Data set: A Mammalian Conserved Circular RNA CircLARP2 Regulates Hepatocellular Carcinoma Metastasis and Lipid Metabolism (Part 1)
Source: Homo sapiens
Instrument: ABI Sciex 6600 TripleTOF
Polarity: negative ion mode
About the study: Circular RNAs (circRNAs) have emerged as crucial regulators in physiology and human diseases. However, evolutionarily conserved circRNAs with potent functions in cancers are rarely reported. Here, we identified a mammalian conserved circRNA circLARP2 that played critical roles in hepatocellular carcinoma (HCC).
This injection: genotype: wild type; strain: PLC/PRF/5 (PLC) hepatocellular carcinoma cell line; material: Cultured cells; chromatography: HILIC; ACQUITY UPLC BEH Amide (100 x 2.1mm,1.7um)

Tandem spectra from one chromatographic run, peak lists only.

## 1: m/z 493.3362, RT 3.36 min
72.9849 100
168.0425 100
197.9653 100
303.9830 100
393.2187 100

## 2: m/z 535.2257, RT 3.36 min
469.2410 100
493.3111 67
499.2554 33

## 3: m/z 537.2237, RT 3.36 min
463.0885 50
469.2227 100

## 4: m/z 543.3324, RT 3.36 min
123.9468 50
142.9725 50
195.9657 50
195.9834 50
197.9693 50
246.9792 50
248.9706 50
250.9790 100
299.9834 50
301.9823 100
303.9806 50
354.9760 50
407.9774 50
493.3173 100
493.3485 100
543.3358 50

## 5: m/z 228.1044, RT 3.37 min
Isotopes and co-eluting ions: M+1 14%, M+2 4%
41.9980 10
43.0011 10
57.9758 10
79.9588 20
91.0571 10
103.0560 30
114.0380 100
127.0066 10
147.0333 10
148.0283 20
164.0735 10
164.0843 10
184.1124 50

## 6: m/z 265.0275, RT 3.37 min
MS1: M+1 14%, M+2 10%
74.0246 60
96.9624 100
98.0223 20
102.0003 20
116.0455 60
125.9983 60
130.0652 60
137.0011 20
137.9980 20
146.8732 40
148.8603 20
164.0195 100
166.0303 20
203.0749 20
221.0447 20

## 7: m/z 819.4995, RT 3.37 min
70.0323 5
73.0365 5
96.0045 10
114.0185 15
131.0413 5
265.2220 5
283.2319 100
284.2307 5
398.2417 10
398.2614 5
565.2982 5
753.3720 5
769.5483 5
783.3893 5
819.5025 97

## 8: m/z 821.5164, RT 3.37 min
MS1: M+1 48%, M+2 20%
240.9962 2
269.2417 2
283.2343 4
553.2656 2
719.4377 2
734.4743 2
734.5009 4
753.3951 2
783.4286 2
819.4180 2
819.4944 25
819.5588 2
821.5150 100

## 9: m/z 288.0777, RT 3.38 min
94.9240 100

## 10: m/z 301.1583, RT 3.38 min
42.9992 100
114.0365 100
128.0507 50
172.0534 100
187.0276 50

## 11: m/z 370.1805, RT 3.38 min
41.9971 33
72.0110 33
74.0282 67
111.0552 100
125.0615 33
275.1741 33
292.1956 33
336.1887 33

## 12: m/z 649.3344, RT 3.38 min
314.1005 33
613.3542 33
649.3276 100
